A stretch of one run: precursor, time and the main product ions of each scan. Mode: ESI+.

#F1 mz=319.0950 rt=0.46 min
peakList = {94.9295: 8, 136.9407: 21, 138.9381: 22, 218.9410: 18, 220.9409: 8, 274.9105: 8, 295.0103: 5, 295.0237: 4, 300.9482: 10, 319.0947: 100}

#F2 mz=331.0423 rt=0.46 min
peakList = {236.9182: 9, 243.0631: 16, 261.0749: 9, 269.0425: 12, 274.9083: 12, 287.0552: 22, 300.9452: 12, 305.0646: 21, 319.0953: 100, 331.0453: 56}

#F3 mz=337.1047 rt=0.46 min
peakList = {176.8755: 14, 178.8704: 8, 243.0648: 9, 287.0545: 27, 305.0693: 15, 319.0945: 38, 331.0469: 30, 331.1468: 32, 331.2095: 38, 337.1040: 100}

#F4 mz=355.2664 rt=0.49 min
peakList = {136.9404: 5, 216.0304: 5, 260.0151: 9, 277.0833: 30, 286.0012: 6, 294.9332: 10, 302.0308: 37, 320.0430: 6, 346.0181: 100, 355.2634: 45}

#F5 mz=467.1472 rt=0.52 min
peakList = {338.0259: 4, 394.0934: 6, 406.9595: 8, 450.1544: 8, 453.1667: 54, 463.1813: 4, 463.2679: 100, 463.3158: 3, 467.1462: 52}

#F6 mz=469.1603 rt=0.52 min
peakList = {355.2683: 4, 394.0940: 7, 406.9575: 6, 409.1629: 3, 451.1396: 2, 452.1702: 3, 453.1637: 10, 463.2666: 22, 467.1467: 35, 469.1615: 100}

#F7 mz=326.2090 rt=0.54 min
peakList = {117.0894: 11, 133.0656: 9, 135.0783: 5, 163.0754: 11, 249.0864: 8, 249.2067: 6, 250.1715: 9, 266.1525: 31, 309.2239: 5, 326.2091: 100}

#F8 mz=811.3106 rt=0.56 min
peakList = {425.1352: 36, 439.1958: 6, 453.1647: 11, 455.1741: 4, 460.2673: 4, 473.2636: 14, 483.3570: 4, 500.3750: 7, 521.3080: 100}

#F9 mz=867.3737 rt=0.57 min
peakList = {453.1664: 100, 454.0586: 10, 454.2452: 6, 454.3810: 8, 454.4107: 9, 454.5554: 21, 454.7205: 30, 454.8813: 12, 455.0575: 8, 867.3687: 22}

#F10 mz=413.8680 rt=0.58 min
peakList = {134.0650: 10, 175.1485: 47, 193.1569: 33, 193.1670: 13, 200.7911: 4, 211.1593: 31, 228.1949: 100, 255.1331: 19}

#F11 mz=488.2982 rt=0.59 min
peakList = {74.0976: 36, 119.0834: 6, 135.0798: 3, 351.1645: 3, 415.2087: 10, 457.1707: 83, 457.3491: 4, 488.3007: 100}

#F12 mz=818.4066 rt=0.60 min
peakList = {119.0854: 14, 281.1383: 6, 387.1798: 19, 404.2065: 9, 415.2113: 100, 432.2372: 46, 502.3131: 4, 514.1812: 7, 514.3162: 27, 818.4097: 17}

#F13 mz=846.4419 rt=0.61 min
peakList = {119.0859: 13, 135.0806: 5, 281.1390: 11, 415.2112: 100, 432.2379: 43, 846.4416: 24}

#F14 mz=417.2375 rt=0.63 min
peakList = {117.0693: 3, 119.0855: 100, 120.0888: 52, 121.0922: 15, 133.0636: 3, 135.0800: 11, 136.0834: 5, 415.2111: 57}

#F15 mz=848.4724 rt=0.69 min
peakList = {119.0856: 16, 120.0889: 6, 281.1381: 6, 282.1420: 4, 415.2122: 64, 416.2163: 100, 417.2190: 61, 432.2383: 29, 433.2422: 45, 434.2448: 29}

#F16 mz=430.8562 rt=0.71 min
peakList = {119.0853: 48, 133.0649: 100, 135.0796: 24, 295.1175: 24, 297.1305: 44, 320.9196: 23, 395.2943: 41, 396.1828: 23, 413.3033: 33, 415.2106: 64}

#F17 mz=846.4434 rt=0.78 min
peakList = {119.0860: 8, 281.1387: 6, 415.2120: 100, 432.2390: 26, 846.4432: 11}

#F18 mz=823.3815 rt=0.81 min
peakList = {409.1738: 19, 437.1935: 100, 453.1674: 9, 454.1705: 8, 455.1680: 18, 823.3786: 41}

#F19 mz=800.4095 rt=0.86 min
peakList = {119.0850: 7, 313.1194: 7, 369.1822: 34, 386.2095: 16, 415.2113: 68, 432.2375: 18, 557.1630: 23, 616.1760: 100, 676.2324: 7, 800.4113: 12}

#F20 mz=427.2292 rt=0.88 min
peakList = {59.0628: 100, 59.0765: 16, 89.0607: 4, 191.1767: 11, 283.1767: 25, 355.2633: 4, 391.3270: 17, 410.2727: 6, 410.2901: 12, 410.3220: 27}

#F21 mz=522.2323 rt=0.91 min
peakList = {260.9928: 5, 337.0233: 9, 393.0865: 36, 449.1493: 100, 514.3173: 5, 514.3954: 3, 522.2393: 11}

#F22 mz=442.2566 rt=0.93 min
peakList = {119.0858: 37, 133.0639: 3, 135.0799: 6, 217.1230: 2, 263.1273: 9, 397.2021: 24, 418.2154: 2, 425.3080: 2, 435.1574: 23, 442.2595: 100}

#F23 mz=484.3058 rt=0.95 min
peakList = {88.1129: 51, 198.9901: 5, 355.2128: 5, 423.2454: 7, 440.2701: 10, 442.2588: 4, 457.1699: 9, 457.2508: 28, 457.2852: 7, 484.3063: 100}

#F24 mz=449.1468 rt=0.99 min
peakList = {260.9941: 10, 337.0239: 48, 359.2951: 7, 383.2976: 18, 393.0856: 100, 401.3074: 12, 419.3155: 31, 436.1617: 23, 436.3429: 23, 449.1494: 92}

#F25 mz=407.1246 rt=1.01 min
peakList = {227.0461: 10, 283.1075: 12, 287.0660: 19, 292.9811: 8, 343.1306: 100, 351.0951: 19, 356.9765: 24, 399.1956: 31, 399.2611: 10, 399.3239: 16}

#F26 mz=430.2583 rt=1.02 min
peakList = {88.1122: 6, 133.0648: 100, 151.0766: 4, 251.1268: 70, 385.2023: 9, 399.1905: 6, 407.1367: 44, 407.1825: 88, 413.1946: 11, 430.2579: 59}

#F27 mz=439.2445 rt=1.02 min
peakList = {119.0856: 61, 133.0643: 55, 251.1291: 85, 385.1975: 33, 395.1858: 11, 407.1583: 20, 407.1860: 48, 422.3613: 14, 430.2570: 100, 439.2510: 11}

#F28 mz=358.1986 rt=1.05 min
peakList = {149.0233: 21, 205.0860: 10, 274.9742: 14, 292.9869: 43, 295.1570: 12, 313.1437: 23, 337.1744: 13, 337.2157: 51, 341.0940: 100, 358.2034: 58}

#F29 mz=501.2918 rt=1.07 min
peakList = {119.0853: 4, 135.0816: 5, 281.1375: 8, 415.2115: 70, 419.1823: 5, 445.1549: 4, 456.2904: 5, 460.2702: 100, 460.3333: 4, 501.2924: 15}

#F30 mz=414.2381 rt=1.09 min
peakList = {95.0513: 9, 119.0860: 31, 133.0645: 17, 135.0794: 19, 207.1013: 7, 263.1272: 89, 313.2378: 11, 372.3100: 70, 397.2009: 100, 414.2390: 27}

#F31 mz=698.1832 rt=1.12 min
peakList = {521.1399: 12, 568.3406: 17, 594.1657: 11, 612.1738: 3, 638.1603: 6, 656.1685: 100, 660.4888: 8, 698.1793: 49}

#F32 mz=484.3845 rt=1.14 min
peakList = {88.1108: 6, 133.0853: 10, 177.1127: 6, 264.1291: 7, 327.2013: 10, 398.2042: 31, 398.3243: 100, 427.2406: 26, 467.3575: 21, 484.3815: 61}

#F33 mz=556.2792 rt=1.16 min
peakList = {125.0005: 5, 184.0737: 100, 497.2029: 3, 526.3287: 5, 544.3387: 38, 556.2814: 12}

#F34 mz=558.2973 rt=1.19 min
peakList = {162.9553: 5, 337.2713: 1, 385.2738: 6, 457.2301: 1, 473.2051: 6, 499.2203: 23, 516.3094: 2, 526.2951: 4, 532.2806: 20, 558.2950: 100}

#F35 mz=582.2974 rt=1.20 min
peakList = {162.9547: 3, 499.2204: 9, 523.2209: 23, 532.2776: 3, 558.2938: 31, 582.2934: 100}

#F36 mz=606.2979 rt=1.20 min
peakList = {104.1068: 3, 385.2741: 3, 407.2560: 5, 523.2181: 6, 531.2455: 50, 547.2203: 20, 558.2914: 2, 582.2947: 18, 590.3192: 72, 606.2924: 100}

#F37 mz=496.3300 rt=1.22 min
peakList = {104.1087: 4, 184.0731: 34, 185.0775: 6, 186.0772: 8, 337.2737: 8, 434.2622: 2, 464.3108: 4, 478.3203: 30, 482.3242: 49, 496.3299: 100}

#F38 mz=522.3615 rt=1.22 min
peakList = {124.9999: 4, 184.0733: 100, 185.0762: 43, 186.0777: 27, 478.3239: 7, 482.3233: 7, 496.3294: 42, 504.3354: 8}

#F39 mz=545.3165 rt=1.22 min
peakList = {104.1082: 7, 125.0002: 5, 184.0739: 100, 185.0769: 24, 522.3454: 6, 527.3313: 20}

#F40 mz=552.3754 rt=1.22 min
peakList = {125.0007: 8, 184.0738: 100, 185.0770: 24, 494.3249: 17, 527.3311: 18, 545.3420: 87}

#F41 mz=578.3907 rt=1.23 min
peakList = {184.0732: 45, 451.1700: 4, 494.3256: 21, 518.6799: 5, 520.3390: 100, 527.3295: 6, 545.3419: 33, 552.3674: 4, 566.3270: 4, 578.3900: 11}

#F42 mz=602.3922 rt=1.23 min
peakList = {184.0734: 25, 520.3395: 17, 526.3283: 4, 544.3398: 100, 602.3904: 8}

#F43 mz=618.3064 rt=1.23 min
peakList = {184.0733: 21, 520.3386: 8, 526.3310: 7, 544.3395: 100, 558.2853: 4, 559.1671: 3, 602.3273: 3, 602.3921: 5, 618.3057: 44}

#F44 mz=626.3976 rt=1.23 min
peakList = {184.0734: 22, 502.2612: 8, 526.3239: 9, 544.3386: 70, 558.2886: 13, 559.1705: 15, 566.3053: 9, 568.3380: 100, 618.1806: 61, 618.3080: 78}

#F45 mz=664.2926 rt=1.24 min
peakList = {184.0732: 17, 544.3400: 18, 566.3146: 19, 568.3381: 100, 582.2921: 26, 618.1863: 29, 618.3059: 39, 626.3281: 47, 626.3937: 16, 664.2998: 16}

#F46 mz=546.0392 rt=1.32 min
peakList = {104.1071: 15, 105.1102: 5, 124.9994: 7, 184.0727: 100, 185.0757: 28, 186.0768: 14, 526.3268: 4, 527.3311: 8, 528.3334: 30, 544.3376: 4}

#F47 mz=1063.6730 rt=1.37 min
peakList = {184.0732: 2, 502.3292: 1, 520.3401: 14, 526.3295: 1, 544.3401: 14, 623.4392: 1, 647.4387: 1, 1039.6709: 2, 1060.2568: 2, 1063.6691: 100}

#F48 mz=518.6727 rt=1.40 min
peakList = {146.9812: 32, 184.0723: 25, 313.2731: 46, 459.2477: 100, 464.3123: 9, 473.1970: 8, 482.3236: 82, 516.6622: 4}

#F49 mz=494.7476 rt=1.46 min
peakList = {104.1087: 56, 124.9994: 14, 184.0731: 88, 476.3249: 100}

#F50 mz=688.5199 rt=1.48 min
peakList = {89.0602: 1, 133.0856: 5, 177.1121: 3, 184.0735: 8, 221.1378: 1, 503.3069: 18, 528.3467: 2, 546.3556: 15, 671.4954: 2, 688.5222: 100}

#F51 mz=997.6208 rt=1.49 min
peakList = {184.0724: 8, 496.3398: 67, 502.3470: 4, 520.3392: 20, 591.3578: 14, 688.5157: 5, 776.5728: 100, 997.6341: 49}

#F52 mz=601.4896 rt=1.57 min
peakList = {89.0612: 7, 133.0858: 28, 134.0895: 8, 177.1119: 18, 327.1998: 8, 415.2536: 100, 416.2576: 67, 518.3193: 9, 519.3262: 12, 584.4420: 12}

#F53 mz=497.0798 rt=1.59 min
peakList = {86.0976: 5, 104.1079: 21, 105.1108: 5, 125.0000: 8, 184.0736: 100, 185.0765: 27, 313.2740: 3, 314.2775: 5, 478.3294: 7, 479.3336: 41}

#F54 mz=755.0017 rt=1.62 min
peakList = {184.0726: 10, 459.2476: 21, 478.3290: 6, 496.3377: 87, 497.3408: 9, 518.3212: 100, 519.3237: 11, 534.2856: 4, 577.3704: 6, 594.3077: 39}

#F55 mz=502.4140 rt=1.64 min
peakList = {184.0725: 17, 185.0753: 11, 186.0773: 11, 443.2760: 7, 480.3444: 4, 481.3397: 9, 498.3458: 47, 499.3478: 100}

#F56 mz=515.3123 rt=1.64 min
peakList = {104.1078: 14, 313.2732: 4, 327.2025: 47, 443.2739: 4, 478.2664: 4, 478.3311: 19, 495.3892: 10, 499.3508: 5, 512.4154: 100, 515.3134: 5}

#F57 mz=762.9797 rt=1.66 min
peakList = {104.1071: 13, 184.0729: 30, 478.3268: 9, 496.3399: 6, 515.3140: 34, 515.8140: 5, 528.3445: 12, 534.2896: 7, 546.3551: 100, 762.9799: 68}

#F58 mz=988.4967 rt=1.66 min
peakList = {485.7790: 5, 515.3148: 41, 515.8157: 6, 535.2996: 4, 762.9781: 100, 763.4822: 42, 926.5211: 8}

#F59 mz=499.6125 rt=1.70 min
peakList = {104.1065: 24, 105.1100: 8, 124.9992: 8, 184.0726: 100, 185.0753: 55, 186.0772: 62, 187.0800: 12, 315.2784: 5, 480.3344: 18, 481.3360: 56}

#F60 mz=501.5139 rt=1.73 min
peakList = {419.2517: 15, 433.1526: 4, 436.1703: 6, 461.1885: 17, 473.3437: 56, 478.2198: 9, 478.3295: 100}

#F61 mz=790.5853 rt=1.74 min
peakList = {133.0854: 3, 177.1117: 2, 221.1376: 1, 547.3325: 3, 591.3576: 13, 746.5629: 19, 773.5606: 1, 790.5887: 100}

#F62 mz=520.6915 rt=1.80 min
peakList = {104.1084: 19, 124.9991: 9, 184.0731: 100, 195.1223: 71, 363.3093: 42, 380.3395: 21, 460.2487: 9, 461.2563: 19, 496.3390: 12, 502.3256: 28}

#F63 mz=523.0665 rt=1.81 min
peakList = {86.0976: 3, 104.1079: 18, 105.1110: 3, 125.0001: 6, 184.0736: 100, 185.0762: 17, 339.2874: 3, 504.3437: 9, 505.3490: 31}

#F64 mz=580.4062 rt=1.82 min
peakList = {104.1070: 4, 184.0730: 22, 504.3454: 6, 522.3553: 100, 554.3563: 4, 560.3115: 7, 572.3717: 36, 580.4061: 10}

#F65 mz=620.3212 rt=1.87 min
peakList = {104.1078: 4, 184.0727: 40, 475.2141: 4, 489.2350: 7, 504.2759: 7, 510.3504: 5, 548.3108: 17, 548.3719: 60, 560.3036: 12, 620.3231: 100}

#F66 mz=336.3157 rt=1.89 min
peakList = {89.0608: 15, 133.0858: 6, 151.0963: 100, 298.2736: 16, 301.2876: 3, 319.2867: 25, 336.3168: 21}

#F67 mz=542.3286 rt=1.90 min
peakList = {104.1078: 8, 146.9818: 4, 184.0744: 6, 475.2165: 7, 483.2484: 40, 504.2748: 4, 504.3445: 16, 505.3590: 4, 523.3521: 4, 542.3235: 100}

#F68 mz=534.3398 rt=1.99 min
peakList = {104.1073: 4, 146.9814: 4, 327.2891: 9, 473.2633: 82, 474.2669: 8, 475.2230: 4, 475.2697: 36, 532.3372: 61, 532.3879: 6, 534.3434: 100}

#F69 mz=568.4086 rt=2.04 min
peakList = {184.0729: 15, 492.3458: 5, 510.3561: 100, 548.3708: 10, 568.4082: 8}

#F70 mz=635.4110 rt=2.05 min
peakList = {184.0734: 12, 492.3448: 8, 510.3554: 100, 568.4091: 7, 618.1802: 6, 635.4114: 40}

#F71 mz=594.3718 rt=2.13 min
peakList = {119.0854: 11, 133.0652: 7, 184.0728: 28, 263.1273: 21, 307.1180: 4, 397.2009: 14, 411.1813: 7, 531.2747: 92, 576.3316: 100, 594.3779: 76}

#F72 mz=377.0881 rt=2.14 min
peakList = {83.0467: 8, 147.0199: 20, 165.0331: 22, 175.0140: 12, 195.1213: 6, 215.1494: 7, 274.9813: 22, 292.9838: 14, 321.0285: 60, 377.0904: 100}

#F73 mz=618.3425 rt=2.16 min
peakList = {88.1128: 61, 433.1528: 6, 531.2742: 9, 534.2755: 3, 559.1632: 5, 589.3256: 100}

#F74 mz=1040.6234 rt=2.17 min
peakList = {509.3796: 3, 510.3549: 100, 553.2548: 11, 618.3789: 4, 630.3779: 11, 1040.6210: 17}

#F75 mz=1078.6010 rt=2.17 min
peakList = {119.0854: 3, 397.2001: 5, 510.3548: 5, 531.2746: 100, 546.3514: 5, 547.3551: 6, 548.3007: 35, 548.3582: 5, 589.3271: 4, 590.3298: 6}

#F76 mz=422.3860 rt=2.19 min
peakList = {177.1059: 10, 195.1218: 82, 239.1501: 10, 294.2349: 7, 374.3003: 12, 377.3270: 100, 379.2381: 12, 380.2325: 8, 394.3529: 56, 422.3821: 83}

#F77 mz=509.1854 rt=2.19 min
peakList = {104.1078: 38, 195.1220: 31, 377.3266: 65, 380.0949: 36, 422.3843: 100, 436.1610: 26, 453.1202: 35, 491.2190: 26, 492.2278: 59, 509.1860: 97}

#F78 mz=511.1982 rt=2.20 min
peakList = {104.1071: 1, 184.0729: 19, 185.0742: 1, 455.1366: 32, 473.1476: 1, 492.3445: 4, 493.3446: 1, 509.1910: 1, 509.3741: 1, 511.1998: 100}

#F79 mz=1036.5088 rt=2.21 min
peakList = {119.0853: 6, 531.2750: 100, 546.3533: 9, 547.3546: 13, 548.2983: 46, 548.3630: 13, 553.2552: 98, 591.3618: 8, 804.6025: 63, 1036.5120: 42}

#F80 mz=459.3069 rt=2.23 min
peakList = {333.2481: 4, 377.2711: 4, 399.3065: 26, 443.3338: 100, 459.3093: 19}

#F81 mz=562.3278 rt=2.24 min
peakList = {146.9813: 2, 162.9549: 4, 341.3041: 3, 342.3089: 7, 487.2796: 2, 488.2827: 15, 503.2530: 21, 547.3555: 32, 562.3262: 100}

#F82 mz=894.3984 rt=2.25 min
peakList = {503.3056: 4, 521.1376: 4, 547.3343: 6, 594.1650: 5, 638.1572: 8, 656.1681: 80, 672.5287: 3, 716.5505: 26, 760.5757: 42, 894.3984: 100}

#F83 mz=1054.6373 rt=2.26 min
peakList = {184.0725: 8, 521.1366: 3, 524.3712: 100, 594.1691: 4, 656.1666: 41, 760.5745: 5, 894.3986: 31, 1054.6390: 13}

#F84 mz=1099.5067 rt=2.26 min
peakList = {184.0729: 9, 506.3571: 4, 524.3704: 100, 546.3500: 4, 569.2301: 15, 656.1693: 12, 894.3999: 11, 1054.6288: 8, 1054.7390: 12, 1099.4978: 6}

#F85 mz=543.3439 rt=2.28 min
peakList = {240.0989: 7, 327.2972: 4, 341.3017: 15, 401.2646: 7, 471.3040: 27, 473.2628: 55, 530.3786: 66, 532.2751: 35, 532.3378: 100, 532.3856: 14}

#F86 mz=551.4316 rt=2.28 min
peakList = {146.9806: 18, 184.0729: 4, 285.2790: 3, 341.3040: 58, 487.2785: 99, 534.2884: 6, 546.3521: 100}

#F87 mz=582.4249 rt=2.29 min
peakList = {184.0727: 44, 487.2806: 5, 506.3585: 3, 524.3710: 100, 546.3525: 5, 574.3847: 12, 582.4258: 13}

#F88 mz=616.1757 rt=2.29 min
peakList = {184.0732: 3, 313.2043: 2, 331.2138: 4, 498.1460: 1, 524.3709: 18, 551.4349: 2, 557.1631: 11, 574.3819: 1, 582.4238: 1, 616.1767: 100}

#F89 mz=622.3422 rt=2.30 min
peakList = {498.1494: 4, 524.3717: 5, 557.1622: 24, 562.3134: 3, 616.1758: 100, 622.3389: 34}

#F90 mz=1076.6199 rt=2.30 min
peakList = {133.0854: 3, 177.1101: 3, 415.2547: 29, 487.2801: 6, 546.3524: 72, 628.4987: 100, 1076.6213: 23}

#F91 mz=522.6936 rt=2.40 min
peakList = {104.1062: 12, 125.0006: 9, 184.0728: 100, 339.2887: 4, 504.3475: 25, 506.3776: 4, 520.7041: 6}

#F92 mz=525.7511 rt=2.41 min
peakList = {86.0977: 4, 104.1080: 18, 105.1112: 6, 125.0002: 8, 184.0737: 100, 185.0766: 31, 342.3094: 6, 507.3651: 54, 523.6958: 5}

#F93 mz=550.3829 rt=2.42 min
peakList = {125.0000: 3, 184.0727: 71, 327.2018: 40, 523.4205: 9, 525.3787: 4, 532.3737: 3, 540.4467: 95, 550.3859: 100}

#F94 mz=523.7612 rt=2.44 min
peakList = {86.0977: 4, 104.1079: 20, 124.9999: 6, 184.0736: 100, 341.3051: 6, 506.3606: 38}

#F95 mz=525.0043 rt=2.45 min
peakList = {86.0975: 4, 104.1078: 21, 105.1108: 4, 124.9998: 8, 184.0731: 100, 185.0759: 18, 341.3050: 3, 342.3081: 4, 506.3601: 16, 507.3640: 33}

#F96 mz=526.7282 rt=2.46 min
peakList = {86.0975: 4, 104.1079: 20, 105.1110: 7, 124.9998: 7, 184.0735: 100, 185.0764: 39, 186.0775: 24, 343.3112: 4, 508.3666: 52, 524.6970: 5}

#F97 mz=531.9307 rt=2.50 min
peakList = {119.0848: 4, 184.0735: 4, 186.0779: 5, 472.3036: 11, 473.2633: 5, 509.3637: 3, 527.3817: 21, 528.3805: 100}

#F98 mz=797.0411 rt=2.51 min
peakList = {184.0723: 7, 487.2794: 21, 506.3601: 6, 524.3712: 77, 525.3734: 8, 546.3525: 100, 547.3557: 12}

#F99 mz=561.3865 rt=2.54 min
peakList = {146.9812: 3, 341.3040: 10, 487.2781: 100, 546.3508: 70, 561.3800: 7}

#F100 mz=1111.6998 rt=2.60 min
peakList = {337.0249: 13, 393.0863: 15, 469.1184: 11, 487.2789: 3, 525.1801: 49, 546.3524: 70, 581.2426: 100, 637.3047: 42, 1111.7032: 15}

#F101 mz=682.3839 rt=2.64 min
peakList = {337.0238: 5, 393.0864: 5, 469.1166: 3, 525.1796: 19, 581.2424: 64, 637.3051: 100, 680.1765: 3}

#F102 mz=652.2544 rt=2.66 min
peakList = {184.0730: 39, 520.3837: 4, 531.2748: 19, 538.3845: 100, 635.2916: 4}

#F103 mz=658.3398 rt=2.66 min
peakList = {531.2723: 11, 538.3844: 54, 584.2472: 9, 585.2536: 20, 635.2889: 9, 638.3114: 10, 639.3149: 10, 640.3121: 10, 641.3173: 100, 658.3427: 20}

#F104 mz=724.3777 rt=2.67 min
peakList = {88.0767: 3, 88.1133: 100, 581.2458: 4, 637.3031: 8, 659.2870: 8, 675.2617: 11, 695.3575: 66}

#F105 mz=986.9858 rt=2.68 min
peakList = {581.2440: 14, 637.3065: 91, 638.3092: 47, 639.3161: 5, 654.3342: 19, 655.3333: 11, 682.3637: 88, 683.3678: 48, 684.3690: 5, 724.4081: 100}

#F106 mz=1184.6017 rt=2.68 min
peakList = {397.2018: 4, 531.2761: 100, 548.3008: 11, 637.3064: 11, 1184.6036: 40}

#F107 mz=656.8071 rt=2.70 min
peakList = {527.1855: 9, 581.2424: 12, 582.2449: 11, 583.2495: 39, 584.2515: 8, 637.3050: 32, 638.3086: 7, 639.3122: 100, 640.3145: 29, 654.3314: 4}

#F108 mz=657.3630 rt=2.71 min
peakList = {527.1868: 4, 528.1895: 5, 581.2419: 8, 582.2458: 6, 583.2491: 13, 584.2520: 29, 637.3051: 19, 638.3084: 16, 639.3111: 9, 640.3149: 100}

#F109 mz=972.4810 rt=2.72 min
peakList = {581.2434: 12, 637.3049: 100, 638.3113: 16, 654.3324: 27, 655.3355: 5, 972.4844: 14}

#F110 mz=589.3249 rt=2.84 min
peakList = {59.0625: 32, 119.0853: 2, 263.1284: 5, 397.2013: 4, 411.1807: 3, 531.2741: 40, 576.3312: 16, 576.4036: 3, 589.3264: 100}

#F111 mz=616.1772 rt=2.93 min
peakList = {355.3196: 1, 498.1490: 2, 501.2934: 11, 510.3877: 1, 557.1625: 13, 560.3679: 20, 616.1752: 100}

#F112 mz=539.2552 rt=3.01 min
peakList = {104.1073: 11, 159.0792: 24, 184.0724: 100, 185.0761: 23, 339.2860: 11, 395.2495: 24, 483.1847: 12, 521.3773: 33, 537.6677: 10, 539.2552: 66}

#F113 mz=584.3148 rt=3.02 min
peakList = {159.0805: 14, 175.0152: 4, 184.0734: 13, 231.0759: 3, 483.1920: 6, 521.3888: 7, 538.3901: 5, 539.2543: 42, 539.3900: 100, 584.3135: 34}

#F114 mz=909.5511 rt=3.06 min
peakList = {225.0392: 4, 285.0148: 5, 355.0779: 5, 371.1003: 17, 379.2841: 10, 420.1813: 5, 538.3840: 13, 553.2557: 100, 554.2584: 99, 909.5389: 16}

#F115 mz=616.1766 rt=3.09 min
peakList = {498.1499: 2, 531.2725: 2, 553.2543: 11, 553.4187: 1, 557.1659: 15, 569.2310: 4, 589.3263: 16, 589.4144: 1, 599.4385: 1, 616.1760: 100}

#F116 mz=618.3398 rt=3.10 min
peakList = {88.1130: 8, 498.1487: 5, 531.2732: 4, 557.1664: 23, 559.1648: 3, 616.1779: 100}

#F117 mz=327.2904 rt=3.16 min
peakList = {57.0718: 5, 59.0591: 3, 71.0864: 4, 152.0771: 5, 236.7736: 2, 251.0465: 6, 251.0579: 6, 310.2345: 2, 327.2874: 100}

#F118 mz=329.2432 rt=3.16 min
peakList = {233.0338: 5, 327.0767: 31, 327.2478: 5, 327.2886: 48, 329.2426: 100}

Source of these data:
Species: Mus musculus
Time: 10 months
Treatment: maternal control diet plus BPA
Material: plasma
Project: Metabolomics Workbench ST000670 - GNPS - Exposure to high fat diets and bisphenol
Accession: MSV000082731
